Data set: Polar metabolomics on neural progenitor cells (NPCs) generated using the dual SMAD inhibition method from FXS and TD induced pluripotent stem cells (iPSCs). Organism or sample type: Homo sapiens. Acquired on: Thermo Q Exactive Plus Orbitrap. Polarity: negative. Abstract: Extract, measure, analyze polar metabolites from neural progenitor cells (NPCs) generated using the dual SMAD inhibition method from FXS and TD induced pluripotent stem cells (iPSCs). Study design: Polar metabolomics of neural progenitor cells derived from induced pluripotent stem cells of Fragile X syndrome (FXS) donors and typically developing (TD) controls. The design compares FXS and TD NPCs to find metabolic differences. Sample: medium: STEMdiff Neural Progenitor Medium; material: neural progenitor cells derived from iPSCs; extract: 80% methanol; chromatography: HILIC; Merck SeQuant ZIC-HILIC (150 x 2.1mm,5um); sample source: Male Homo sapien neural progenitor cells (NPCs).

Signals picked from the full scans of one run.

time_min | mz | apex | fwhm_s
0.95 | 187.081 | 1.7e5 | 62
0.95 | 227.068 | 1.5e5 | 13
0.95 | 127.014 | 1.3e5 | 24
0.95 | 215.057 | 1.2e5 | 12
0.97 | 75.007 | 9.4e5 | 24
0.97 | 76.003 | 4.3e5 | 26
0.97 | 107.049 | 3.0e5 | 10
0.97 | 79.029 | 2.4e5 | 17
0.97 | 85.003 | 1.9e5 | 24
0.97 | 215.068 | 1.4e5 | 12
0.97 | 163.069 | 1.3e5 | 48
0.97 | 101.034 | 1.2e5 | 20
1.00 | 94.003 | 7.5e5 | 20
1.00 | 194.056 | 1.4e5 | 32
1.02 | 214.109 | 1.2e5 | 10
1.07 | 132.029 | 2.6e5 | 17
1.07 | 164.057 | 1.7e5 | 14
1.07 | 129.029 | 1.5e5 | 19
1.07 | 109.051 | 1.2e5 | 19
1.14 | 117.019 | 3.5e5 | 7
1.16 | 107.049 | 2.5e5 | 9
1.16 | 220.084 | 1.5e5 | 9
1.16 | 197.057 | 1.2e5 | 10
1.16 | 174.086 | 1.1e5 | 29
1.26 | 117.020 | 4.3e5 | 6
1.26 | 188.082 | 1.2e5 | 12
1.33 | 146.060 | 1.2e5 | 32
1.36 | 101.034 | 1.2e5 | 19
1.38 | 138.066 | 1.0e6 | 14
1.40 | 100.998 | 5.7e5 | 6
1.40 | 117.020 | 3.4e5 | 10
1.48 | 195.052 | 1.2e5 | 66
1.52 | 117.020 | 4.3e5 | 7
1.52 | 119.043 | 1.9e5 | 47
1.52 | 197.083 | 1.9e5 | 43
1.52 | 192.077 | 1.5e5 | 27
1.52 | 126.066 | 1.3e5 | 52
1.55 | 215.057 | 1.3e5 | 27
1.57 | 134.046 | 2.2e5 | 66
1.62 | 181.051 | 1.2e5 | 13
1.64 | 229.084 | 3.8e5 | 3
1.64 | 155.035 | 3.8e5 | 46
1.64 | 185.046 | 3.5e5 | 14
1.64 | 226.073 | 3.3e5 | 3
1.64 | 170.046 | 2.9e5 | 14
1.64 | 230.068 | 2.7e5 | 3
1.64 | 217.084 | 2.1e5 | 23
1.64 | 253.084 | 2.0e5 | 4
1.64 | 227.068 | 1.8e5 | 3
1.64 | 197.057 | 1.7e5 | 17
1.64 | 216.052 | 1.7e5 | 22
1.64 | 239.069 | 1.6e5 | 3
1.64 | 238.084 | 1.6e5 | 3
1.64 | 164.057 | 1.5e5 | 42
1.64 | 199.098 | 1.5e5 | 55
1.64 | 222.078 | 1.4e5 | 6
1.64 | 122.054 | 1.4e5 | 29
1.64 | 270.111 | 1.3e5 | 6
1.64 | 244.120 | 1.2e5 | 7
1.64 | 166.025 | 1.2e5 | 19
1.64 | 204.052 | 1.2e5 | 26
1.64 | 192.088 | 1.1e5 | 14
1.69 | 122.966 | 1.4e5 | 48
1.79 | 117.020 | 4.7e5 | 6
1.79 | 197.057 | 1.5e5 | 10
1.79 | 134.054 | 1.5e5 | 61
1.79 | 188.082 | 1.4e5 | 20
1.79 | 170.071 | 1.3e5 | 20
1.81 | 747.520 | 5.8e5 | 9
1.81 | 771.519 | 4.7e5 | 9
1.81 | 745.504 | 4.5e5 | 9
1.81 | 799.551 | 3.5e5 | 9
1.81 | 797.535 | 1.6e5 | 6
1.81 | 108.027 | 1.3e5 | 10
1.81 | 103.998 | 1.2e5 | 56
1.84 | 405.769 | 1.5e5 | 9
1.84 | 838.562 | 1.4e5 | 7
1.86 | 885.551 | 9.8e5 | 9
1.86 | 861.552 | 6.1e5 | 10
1.86 | 812.546 | 3.6e5 | 9
1.86 | 883.536 | 2.9e5 | 9
1.86 | 814.561 | 2.6e5 | 10
1.86 | 810.531 | 2.3e5 | 9
1.86 | 859.536 | 2.3e5 | 7
1.86 | 833.520 | 1.8e5 | 9
1.86 | 840.577 | 1.5e5 | 6
1.86 | 758.499 | 1.4e5 | 9
1.86 | 784.515 | 1.3e5 | 7
1.87 | 393.769 | 5.1e5 | 9
1.87 | 485.283 | 3.6e5 | 10
1.88 | 760.515 | 3.5e5 | 10
1.88 | 764.524 | 3.0e5 | 11
1.89 | 392.761 | 6.1e5 | 10
1.89 | 297.153 | 5.8e5 | 10
1.89 | 429.374 | 4.5e5 | 7
1.89 | 379.753 | 1.6e5 | 10
1.91 | 748.529 | 5.3e5 | 14
1.91 | 750.545 | 4.2e5 | 23
1.91 | 768.557 | 2.1e5 | 33
1.91 | 723.519 | 1.5e5 | 6
1.91 | 536.505 | 2.2e5 | 10
1.91 | 596.335 | 1.2e5 | 10
1.93 | 281.249 | 7.7e5 | 40
1.93 | 714.509 | 5.9e5 | 16
1.93 | 509.289 | 1.3e5 | 10
1.93 | 297.244 | 1.2e5 | 19
1.96 | 248.080 | 5.8e5 | 9
1.96 | 844.572 | 5.1e5 | 17
1.96 | 740.525 | 4.5e5 | 14
1.96 | 722.514 | 2.7e5 | 17
1.96 | 388.156 | 2.5e5 | 9
1.96 | 253.217 | 2.3e5 | 50
1.96 | 870.588 | 1.9e5 | 16
1.96 | 765.526 | 1.6e5 | 13
1.96 | 269.131 | 1.4e5 | 7
1.98 | 225.089 | 7.5e5 | 10
1.98 | 117.020 | 5.4e5 | 11
1.98 | 237.089 | 4.3e5 | 5
1.98 | 790.524 | 3.8e5 | 14
1.98 | 143.035 | 3.2e5 | 39
1.98 | 223.073 | 2.9e5 | 4
1.98 | 106.044 | 2.8e5 | 11
1.98 | 224.094 | 2.7e5 | 10
1.98 | 252.073 | 2.5e5 | 7
1.98 | 227.105 | 2.4e5 | 17
1.98 | 724.530 | 2.4e5 | 20
1.98 | 217.073 | 2.4e5 | 16
1.98 | 219.088 | 2.1e5 | 17
1.98 | 271.155 | 2.1e5 | 9
1.98 | 106.043 | 2.1e5 | 22
1.98 | 206.068 | 1.8e5 | 14
1.98 | 255.160 | 1.8e5 | 9
1.98 | 222.078 | 1.8e5 | 4
1.98 | 269.212 | 1.7e5 | 11
1.98 | 149.071 | 1.6e5 | 27
1.98 | 282.252 | 1.6e5 | 36
1.98 | 192.077 | 1.5e5 | 20
1.98 | 112.003 | 1.5e5 | 9
1.98 | 215.057 | 1.4e5 | 11
1.98 | 238.073 | 1.2e5 | 4
1.98 | 221.154 | 6.1e5 | 10
1.98 | 267.197 | 1.3e5 | 9
1.98 | 241.072 | 1.2e5 | 10
2.00 | 645.451 | 2.9e5 | 18
2.00 | 816.540 | 2.4e5 | 13
2.00 | 727.550 | 1.6e5 | 20
2.00 | 307.155 | 1.5e5 | 10
2.00 | 700.500 | 1.4e5 | 26
2.01 | 671.467 | 3.7e5 | 17
2.01 | 698.514 | 1.3e5 | 17
2.01 | 697.482 | 1.3e5 | 16
2.01 | 549.104 | 1.3e5 | 10
2.03 | 205.159 | 8.8e5 | 16
2.03 | 793.544 | 7.7e5 | 18
2.03 | 411.239 | 6.1e5 | 10
2.03 | 199.170 | 5.0e5 | 14
2.03 | 716.525 | 3.4e5 | 30
2.03 | 269.140 | 3.3e5 | 10
2.03 | 244.138 | 2.7e5 | 6
2.03 | 265.181 | 2.2e5 | 11
2.03 | 274.049 | 2.1e5 | 7
2.03 | 297.171 | 1.7e5 | 13
2.03 | 106.036 | 1.7e5 | 6
2.03 | 279.124 | 1.6e5 | 11
2.03 | 674.486 | 1.6e5 | 30
2.03 | 271.228 | 1.4e5 | 11
2.03 | 872.604 | 1.3e5 | 28
2.03 | 758.571 | 1.3e5 | 21
2.03 | 295.155 | 1.2e5 | 11
2.03 | 401.088 | 2.7e5 | 9
2.03 | 325.166 | 2.7e5 | 16
2.03 | 263.165 | 2.4e5 | 9
2.03 | 239.060 | 2.0e5 | 13
2.05 | 700.530 | 3.7e5 | 34
2.05 | 327.181 | 3.5e5 | 10
2.05 | 211.133 | 1.7e5 | 9
2.05 | 283.155 | 1.3e5 | 14
2.06 | 427.234 | 4.4e5 | 9
2.06 | 362.173 | 2.5e5 | 9
2.07 | 171.138 | 5.1e5 | 13
2.07 | 117.020 | 3.2e5 | 10
2.07 | 699.497 | 3.1e5 | 20
2.07 | 752.561 | 2.1e5 | 38
2.07 | 795.559 | 1.7e5 | 28
2.10 | 253.145 | 3.2e5 | 10
2.10 | 188.111 | 2.1e5 | 9
2.10 | 524.300 | 1.6e5 | 12
2.10 | 209.154 | 1.5e5 | 10
2.10 | 207.139 | 1.2e5 | 17
2.10 | 616.472 | 5.8e5 | 17
2.10 | 673.482 | 4.1e5 | 27
2.10 | 522.284 | 2.5e5 | 10
2.10 | 365.139 | 2.1e5 | 10
2.10 | 642.488 | 1.2e5 | 21
2.12 | 236.078 | 3.9e5 | 7
2.12 | 848.600 | 3.7e5 | 37
2.12 | 726.546 | 3.4e5 | 34
2.12 | 806.593 | 1.9e5 | 20
2.12 | 464.315 | 1.5e5 | 14
2.12 | 429.250 | 1.3e5 | 14
2.15 | 763.562 | 9.0e5 | 21
2.15 | 329.191 | 3.6e5 | 7
2.15 | 462.300 | 3.3e5 | 10
2.15 | 701.534 | 1.6e5 | 31
2.15 | 791.593 | 1.1e5 | 23
2.15 | 478.294 | 6.5e5 | 10
2.15 | 480.311 | 1.9e5 | 13
2.15 | 435.252 | 1.3e5 | 17
2.17 | 165.040 | 7.3e5 | 10
2.17 | 221.082 | 2.4e5 | 6
2.17 | 436.284 | 2.4e5 | 10
2.17 | 582.342 | 1.9e5 | 11
2.19 | 479.298 | 1.5e5 | 12
2.19 | 805.445 | 1.5e5 | 10
2.19 | 761.418 | 1.4e5 | 9
2.19 | 849.472 | 1.3e5 | 7
2.22 | 177.091 | 4.7e5 | 9
2.22 | 106.036 | 1.9e5 | 13
2.22 | 452.279 | 1.4e5 | 13
2.22 | 108.044 | 1.3e5 | 11
2.22 | 215.068 | 1.3e5 | 10
2.22 | 745.559 | 1.2e5 | 26
2.22 | 717.393 | 1.2e5 | 6
2.22 | 409.236 | 1.3e5 | 13
2.24 | 117.020 | 4.5e5 | 9
2.24 | 211.097 | 4.2e5 | 10
2.24 | 219.088 | 1.4e5 | 9
2.24 | 134.054 | 1.2e5 | 7
2.24 | 122.054 | 1.1e5 | 13
2.24 | 556.326 | 2.6e5 | 11
2.26 | 213.113 | 4.6e5 | 9
2.26 | 76.003 | 4.2e5 | 9
2.26 | 167.107 | 3.0e5 | 9
2.26 | 84.019 | 2.4e5 | 9
2.26 | 100.998 | 1.9e5 | 11
2.26 | 187.073 | 1.9e5 | 7
2.26 | 132.029 | 1.7e5 | 14
2.26 | 85.003 | 1.6e5 | 11
2.26 | 129.029 | 1.5e5 | 9
2.29 | 199.115 | 2.4e5 | 11
2.29 | 849.606 | 1.6e5 | 31
2.29 | 163.075 | 1.4e5 | 10
2.31 | 242.176 | 4.1e5 | 7
2.31 | 728.560 | 1.4e5 | 31
2.31 | 164.057 | 1.3e5 | 10
2.31 | 119.048 | 1.3e5 | 11
2.31 | 171.030 | 1.2e5 | 7
2.33 | 221.104 | 3.0e5 | 7
2.36 | 129.091 | 6.1e5 | 13
2.36 | 171.102 | 3.2e5 | 14
2.36 | 873.672 | 1.9e5 | 41
2.38 | 207.012 | 2.7e5 | 7
2.38 | 134.046 | 1.8e5 | 7
2.41 | 185.027 | 2.2e5 | 7
2.41 | 285.126 | 3.0e5 | 6
2.43 | 117.019 | 3.6e5 | 4
2.43 | 157.086 | 3.2e5 | 7
2.43 | 343.140 | 1.4e5 | 6
2.43 | 238.128 | 1.3e5 | 24
2.43 | 154.025 | 1.3e5 | 18
2.43 | 154.086 | 1.3e5 | 11
2.43 | 603.263 | 4.4e5 | 4
2.43 | 556.234 | 2.1e5 | 6
2.43 | 319.116 | 1.6e5 | 6
2.45 | 112.984 | 9.1e5 | 11
2.45 | 149.060 | 3.1e5 | 6
2.45 | 106.043 | 1.6e5 | 9
2.45 | 333.112 | 1.6e5 | 6
2.45 | 178.026 | 1.5e5 | 11
2.45 | 415.067 | 1.4e5 | 4
2.45 | 313.130 | 1.2e5 | 6
2.46 | 330.204 | 1.2e5 | 6
2.48 | 122.032 | 1.3e5 | 20
2.55 | 117.020 | 9.0e5 | 36
2.55 | 172.991 | 7.7e5 | 10
2.55 | 226.073 | 4.7e5 | 9
2.55 | 229.084 | 4.5e5 | 16
2.55 | 255.100 | 4.5e5 | 9
2.55 | 242.105 | 3.7e5 | 24
2.55 | 240.089 | 3.7e5 | 6
2.55 | 227.105 | 3.6e5 | 20
2.55 | 174.041 | 2.9e5 | 26
2.55 | 244.084 | 2.6e5 | 23
2.55 | 267.100 | 2.6e5 | 6
2.55 | 246.100 | 2.6e5 | 3
2.55 | 214.109 | 2.4e5 | 9
2.55 | 271.095 | 2.3e5 | 6
2.55 | 222.078 | 2.3e5 | 7
2.55 | 188.082 | 2.3e5 | 13
2.55 | 186.041 | 2.2e5 | 41
2.55 | 239.069 | 2.2e5 | 6
2.55 | 206.068 | 2.0e5 | 31
2.55 | 215.105 | 2.0e5 | 6
2.55 | 170.071 | 2.0e5 | 6
2.55 | 231.088 | 2.0e5 | 9
2.55 | 129.045 | 2.0e5 | 11
2.55 | 201.041 | 1.9e5 | 41
2.55 | 174.030 | 1.9e5 | 19
2.55 | 204.052 | 1.8e5 | 24
2.55 | 199.098 | 1.8e5 | 29
2.55 | 196.010 | 1.8e5 | 10
2.55 | 254.105 | 1.7e5 | 7
2.55 | 96.968 | 1.7e5 | 34
2.55 | 186.066 | 1.6e5 | 13
2.55 | 192.041 | 1.5e5 | 10
2.55 | 235.074 | 1.4e5 | 7
2.55 | 167.045 | 1.4e5 | 17
2.55 | 260.079 | 1.4e5 | 4
2.55 | 269.080 | 1.3e5 | 4
2.55 | 126.066 | 1.3e5 | 7
2.55 | 287.126 | 1.1e5 | 4
2.57 | 134.006 | 8.6e5 | 14
2.57 | 100.998 | 5.6e5 | 6
2.57 | 118.003 | 2.8e5 | 17
2.57 | 149.082 | 2.7e5 | 54
2.57 | 164.057 | 2.2e5 | 14
2.57 | 134.054 | 1.9e5 | 33
2.57 | 176.093 | 1.8e5 | 26
2.57 | 112.003 | 1.5e5 | 63
2.57 | 134.059 | 1.5e5 | 6
2.57 | 209.067 | 1.2e5 | 16
2.60 | 171.011 | 2.0e5 | 13
2.60 | 156.041 | 1.5e5 | 13
2.60 | 357.062 | 2.0e5 | 15
2.62 | 180.033 | 5.6e5 | 14
2.62 | 176.065 | 1.6e5 | 54
2.62 | 109.051 | 1.5e5 | 13
2.62 | 101.034 | 1.3e5 | 31
2.62 | 129.029 | 1.2e5 | 10
2.64 | 149.000 | 4.4e5 | 10
2.64 | 169.097 | 4.0e5 | 96
2.64 | 233.096 | 2.9e5 | 41
2.64 | 115.002 | 2.0e5 | 95
2.64 | 166.025 | 1.5e5 | 20
2.64 | 147.075 | 1.4e5 | 14
2.64 | 163.025 | 1.2e5 | 9
2.64 | 131.070 | 1.2e5 | 9
2.64 | 174.086 | 1.2e5 | 10
2.67 | 482.349 | 3.5e5 | 27
2.71 | 165.978 | 1.3e5 | 7
2.74 | 74.989 | 2.2e5 | 14
2.74 | 106.036 | 2.1e5 | 13
2.74 | 124.047 | 1.9e5 | 46
2.74 | 195.067 | 1.2e5 | 7
2.79 | 279.101 | 1.2e5 | 40
2.83 | 220.065 | 1.6e5 | 6
2.83 | 122.032 | 1.2e5 | 9
2.86 | 115.039 | 7.3e5 | 23
2.86 | 134.046 | 3.6e5 | 41
2.88 | 151.061 | 4.7e5 | 74
2.88 | 106.043 | 2.4e5 | 16
2.88 | 106.043 | 2.4e5 | 23
2.88 | 215.057 | 2.1e5 | 36
2.88 | 119.048 | 2.1e5 | 56
2.88 | 139.014 | 2.0e5 | 54
2.88 | 192.077 | 2.0e5 | 60
2.88 | 127.014 | 1.8e5 | 16
2.88 | 207.052 | 1.8e5 | 54
2.88 | 141.020 | 1.7e5 | 7
2.88 | 83.032 | 1.6e5 | 18
2.88 | 175.025 | 1.6e5 | 27
2.88 | 175.098 | 1.6e5 | 28
2.88 | 192.088 | 1.5e5 | 11
2.88 | 186.066 | 1.5e5 | 14
2.88 | 198.041 | 1.5e5 | 19
2.88 | 154.025 | 1.5e5 | 41
2.88 | 165.066 | 1.3e5 | 13
2.88 | 147.075 | 1.3e5 | 6
2.88 | 153.041 | 1.2e5 | 6
2.90 | 75.007 | 8.5e5 | 136
2.90 | 101.059 | 6.1e5 | 50
2.90 | 455.321 | 5.0e5 | 24
2.90 | 76.987 | 4.2e5 | 28
2.90 | 85.003 | 2.6e5 | 9
2.90 | 132.029 | 2.6e5 | 9
2.90 | 101.982 | 1.9e5 | 9
2.90 | 130.050 | 1.7e5 | 23
2.90 | 181.072 | 1.7e5 | 34
2.90 | 126.066 | 1.4e5 | 20
2.90 | 169.061 | 1.3e5 | 9
2.90 | 171.030 | 1.3e5 | 16
2.90 | 112.998 | 1.2e5 | 10
2.93 | 209.045 | 2.4e5 | 24
2.95 | 149.000 | 1.7e5 | 14
2.95 | 873.672 | 1.2e5 | 6
3.00 | 145.059 | 1.5e5 | 9
3.00 | 120.032 | 1.3e5 | 6
3.00 | 203.076 | 1.2e5 | 6
3.02 | 188.093 | 5.1e5 | 54
3.02 | 197.057 | 2.3e5 | 54
3.02 | 106.043 | 2.2e5 | 9
3.02 | 215.105 | 2.1e5 | 26
3.02 | 217.084 | 2.0e5 | 7
3.02 | 204.052 | 1.9e5 | 27
3.02 | 181.051 | 1.5e5 | 24
3.02 | 195.067 | 1.5e5 | 6
3.02 | 188.082 | 1.4e5 | 26
3.02 | 148.014 | 1.4e5 | 23
3.02 | 174.030 | 1.4e5 | 7
3.02 | 103.029 | 1.4e5 | 13
